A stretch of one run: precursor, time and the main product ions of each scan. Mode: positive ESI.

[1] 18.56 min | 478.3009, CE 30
strong [>30%]: 88.1118.

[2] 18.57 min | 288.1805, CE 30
strong [>30%]: 88.0756 106.0859. medium [5-30%]: 227.2008.

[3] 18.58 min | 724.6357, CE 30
strong [>30%]: 88.1119. medium [5-30%]: 99.2430 226.5138 453.2824.

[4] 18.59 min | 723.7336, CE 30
strong [>30%]: 88.1119. medium [5-30%]: 109.9796.

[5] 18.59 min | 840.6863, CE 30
strong [>30%]: 102.1275. medium [5-30%]: 197.0800 233.1257 250.2531 251.2563 259.9392. weak [<5%]: 126.9644 153.0063.

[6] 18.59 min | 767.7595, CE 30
strong [>30%]: 102.1272. medium [5-30%]: 123.5452 149.1526 156.1903 162.6523.

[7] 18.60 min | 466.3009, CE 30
strong [>30%]: 55.7461 88.1121 97.2659 123.0803 336.3976.

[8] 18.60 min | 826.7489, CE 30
strong [>30%]: 88.1119. weak [<5%]: 250.2535.

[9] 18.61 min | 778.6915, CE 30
strong [>30%]: 102.1276 184.0738. medium [5-30%]: 88.1113 104.8853 114.0443 123.0160 166.1003 234.9056 520.4843.

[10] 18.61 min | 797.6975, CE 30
strong [>30%]: 184.0739 197.0799. medium [5-30%]: 118.0566 135.1176.

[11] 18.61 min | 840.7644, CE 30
strong [>30%]: 102.1275. medium [5-30%]: 184.0736 250.2532 251.2570 660.6581. weak [<5%]: 106.0402 161.8865 251.0819 504.9209 823.2724.

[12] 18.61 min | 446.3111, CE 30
strong [>30%]: 88.1118 102.1274. medium [5-30%]: 68.5192 130.5649 146.4159 165.1634 257.7003.

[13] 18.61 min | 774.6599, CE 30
strong [>30%]: 131.9349 184.0735. medium [5-30%]: 90.3462 102.8400 279.0251.

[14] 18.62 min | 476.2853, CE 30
strong [>30%]: 59.0604 68.8943 74.0965 88.1120 102.1275 256.3008.

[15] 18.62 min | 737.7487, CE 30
strong [>30%]: 84.0350 102.1273 117.0052 129.0660 178.8530 221.1616.

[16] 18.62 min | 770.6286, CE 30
strong [>30%]: 127.9559 184.0737 185.9636 262.2383 263.7468 688.6209.

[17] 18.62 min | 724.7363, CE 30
strong [>30%]: 88.1120 108.8825 151.0449 495.0720.

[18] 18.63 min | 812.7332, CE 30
strong [>30%]: 88.1120 129.0875 184.0738 197.0813 223.1045.

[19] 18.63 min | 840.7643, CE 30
strong [>30%]: 102.1274. medium [5-30%]: 113.8845 184.0732 250.2546 318.2580 555.5159.

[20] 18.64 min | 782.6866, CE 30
strong [>30%]: 91.3492 91.5163 184.0738 340.4889.

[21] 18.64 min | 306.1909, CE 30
strong [>30%]: 52.7364 65.9384 80.8052 85.2234 127.2428 217.7046.

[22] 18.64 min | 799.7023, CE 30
strong [>30%]: 104.9412 151.8898 184.0739 291.1440.

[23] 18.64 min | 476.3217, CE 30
strong [>30%]: 59.0604 88.1119 102.1276 137.0663 263.7189. medium [5-30%]: 85.0541 237.9992.

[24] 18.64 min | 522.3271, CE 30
strong [>30%]: 61.4245 88.1120 102.1283. medium [5-30%]: 109.3177 183.0775 292.6176.

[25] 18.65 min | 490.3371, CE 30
strong [>30%]: 88.1118 102.1279. medium [5-30%]: 52.5279 61.8791 119.6314 172.1071.

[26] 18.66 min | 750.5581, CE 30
strong [>30%]: 88.1119. weak [<5%]: 184.0733.

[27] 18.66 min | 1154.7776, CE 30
strong [>30%]: 133.0654 363.1749 367.2831 517.3506 635.4280. medium [5-30%]: 155.0347 199.1109 205.1145.

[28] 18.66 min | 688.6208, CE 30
strong [>30%]: 89.0597 688.6296. medium [5-30%]: 133.0857 177.1105 664.9195.

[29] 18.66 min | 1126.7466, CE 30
strong [>30%]: 119.0853. medium [5-30%]: 133.0648 184.0737 295.8206 367.2864 517.3553 613.2914.

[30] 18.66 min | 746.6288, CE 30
strong [>30%]: 89.0599 121.1013 133.0862 184.0737 447.3474 503.4076 517.4255.

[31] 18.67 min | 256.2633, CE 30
strong [>30%]: 256.2629. medium [5-30%]: 54.0052 66.0915 194.0094.

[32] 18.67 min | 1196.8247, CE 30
strong [>30%]: 213.2654 620.9127 815.6384 816.6478 977.5885.

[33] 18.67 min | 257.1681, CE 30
strong [>30%]: 257.1675. medium [5-30%]: 59.9592 65.9390 144.8182.

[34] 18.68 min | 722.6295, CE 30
strong [>30%]: 184.0745 186.8824 315.7728 428.3062.

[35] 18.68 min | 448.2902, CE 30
strong [>30%]: 88.1119. medium [5-30%]: 50.4940 50.9889 88.6819 102.1272.

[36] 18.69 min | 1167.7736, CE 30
strong [>30%]: 125.3937 130.7992 205.6514 207.6199 476.0054.

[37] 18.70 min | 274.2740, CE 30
strong [>30%]: 274.2738. medium [5-30%]: 113.0598 239.1270 245.0816.

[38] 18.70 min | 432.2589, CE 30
strong [>30%]: 88.1118. medium [5-30%]: 59.0602 102.1275 159.0654.

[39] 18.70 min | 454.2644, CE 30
strong [>30%]: 88.1123 100.0044 106.0573 169.0748 181.8388.

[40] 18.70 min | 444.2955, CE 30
strong [>30%]: 88.1121 102.1278. medium [5-30%]: 51.4985 57.7310 105.5819 111.5664 154.2317 183.9470.

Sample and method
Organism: Caenorhabditis elegans
Acquired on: Thermo Orbitrap ID-X Tribrid
Time: day 1 adult
Genotype: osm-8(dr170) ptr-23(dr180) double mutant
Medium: NGM plates with OP50, 51 mM NaCl
Material: whole worms (day 1 adults)
Method: positive mode lipidomics, C18
Sample: sample source: C.Elegans tissue
Dataset: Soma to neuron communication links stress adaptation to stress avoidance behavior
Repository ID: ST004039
